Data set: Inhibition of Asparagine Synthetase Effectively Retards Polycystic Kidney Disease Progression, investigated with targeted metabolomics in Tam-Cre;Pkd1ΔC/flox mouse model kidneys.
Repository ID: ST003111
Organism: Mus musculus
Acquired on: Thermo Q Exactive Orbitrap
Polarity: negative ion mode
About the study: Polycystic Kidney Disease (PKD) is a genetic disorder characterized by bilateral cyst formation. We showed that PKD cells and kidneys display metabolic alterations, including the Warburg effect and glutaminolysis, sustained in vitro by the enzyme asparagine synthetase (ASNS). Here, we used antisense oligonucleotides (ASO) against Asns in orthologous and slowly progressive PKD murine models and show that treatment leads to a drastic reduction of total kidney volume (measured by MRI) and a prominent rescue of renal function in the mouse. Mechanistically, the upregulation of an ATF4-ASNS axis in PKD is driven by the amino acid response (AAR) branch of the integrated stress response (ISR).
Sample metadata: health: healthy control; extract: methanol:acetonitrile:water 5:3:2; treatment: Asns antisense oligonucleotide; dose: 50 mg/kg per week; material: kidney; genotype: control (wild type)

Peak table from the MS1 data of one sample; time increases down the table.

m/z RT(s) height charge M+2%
807.603 184 8.2e4 1 -
309.174 184 6.9e4 - -
299.114 184 6.5e4 - -
712.491 184 6.4e4 - -
639.415 184 6.2e4 - -
843.550 184 5.9e4 - -
65.170 184 2.4e5 - -
613.560 184 2.1e5 1 -
317.251 184 1.6e5 - -
913.582 184 1.1e5 - -
528.310 184 9.8e4 - -
229.072 184 9.8e4 - -
486.273 184 9.8e4 - -
241.108 184 7.7e4 - -
419.337 184 6.6e4 - -
705.572 184 6.5e4 - -
242.176 184 1.6e5 - -
723.498 184 6.7e4 - -
419.346 185 8.3e4 - -
112.015 185 6.0e4 - -
138.860 185 5.3e4 - -
537.384 185 4.0e5 - -
838.560 185 6.5e4 - -
468.282 185 6.2e4 - -
615.361 185 5.9e4 - -
155.071 185 5.5e4 - -
902.522 185 5.4e4 - -
389.292 185 2.2e5 - -
537.489 185 1.0e5 - -
841.535 185 8.3e4 - -
157.087 185 7.3e4 - -
680.549 185 6.4e4 - -
85.030 185 6.3e4 - -
325.275 185 6.3e4 - -
315.145 185 5.8e4 - -
99.020 185 5.5e4 - -
160.937 186 1.4e5 - -
369.259 186 1.4e5 - -
588.456 186 1.2e5 - -
451.292 186 8.4e4 - -
318.229 186 7.0e4 - -
185.046 186 5.9e4 - -
392.317 186 1.2e5 - -
68.061 186 6.5e4 - -
343.267 186 5.9e4 - -
319.222 186 1.1e5 - -
521.334 186 9.0e4 - -
301.129 186 6.1e4 - -
737.496 186 5.2e4 - -
126.965 187 5.5e5 - -
377.236 187 5.0e5 1 -
755.641 187 4.4e5 1 19
443.356 187 4.2e5 1 -
587.453 187 2.7e5 - -
317.225 187 2.5e5 - -
563.505 187 2.3e5 1 -
67.950 187 2.0e5 - -
327.254 187 1.4e5 - -
70.312 187 8.6e4 - -
369.268 187 7.0e4 - -
558.401 187 6.6e4 - -
827.564 187 6.2e4 - -
363.252 187 7.5e4 - -
185.118 187 6.6e4 - -
639.576 187 5.7e4 - -
870.621 187 5.5e4 - -
217.108 187 7.0e4 - -
112.988 187 6.9e4 - -
99.926 187 2.1e5 - -
136.863 187 1.3e5 - -
539.326 187 7.3e4 - -
96.009 187 5.5e4 - -
97.328 188 1.5e5 - -
597.368 188 6.2e4 - -
213.015 188 5.3e4 - -
257.139 188 5.3e4 - -
65.015 188 1.2e5 - -
330.292 188 5.8e4 - -
842.583 188 6.1e4 - -
261.985 188 6.0e4 - -
126.965 189 5.2e5 - -
106.041 189 3.0e5 - -
389.294 189 2.7e5 1 -
459.351 189 6.5e4 - -
267.233 189 6.2e4 - -
612.385 189 5.9e4 - -
818.592 189 7.9e4 - -
393.278 189 8.8e4 - -
869.610 189 5.9e4 1 -
417.322 190 1.3e5 - -
83.058 190 2.7e5 - -
637.560 190 1.7e5 1 -
160.937 190 1.6e5 - -
389.324 190 2.4e5 - -
381.374 190 5.7e4 - -
389.293 191 3.4e5 - -
721.502 191 3.1e5 - -
702.597 191 1.6e5 - -
389.331 191 1.6e5 - -
83.169 191 1.5e5 - -
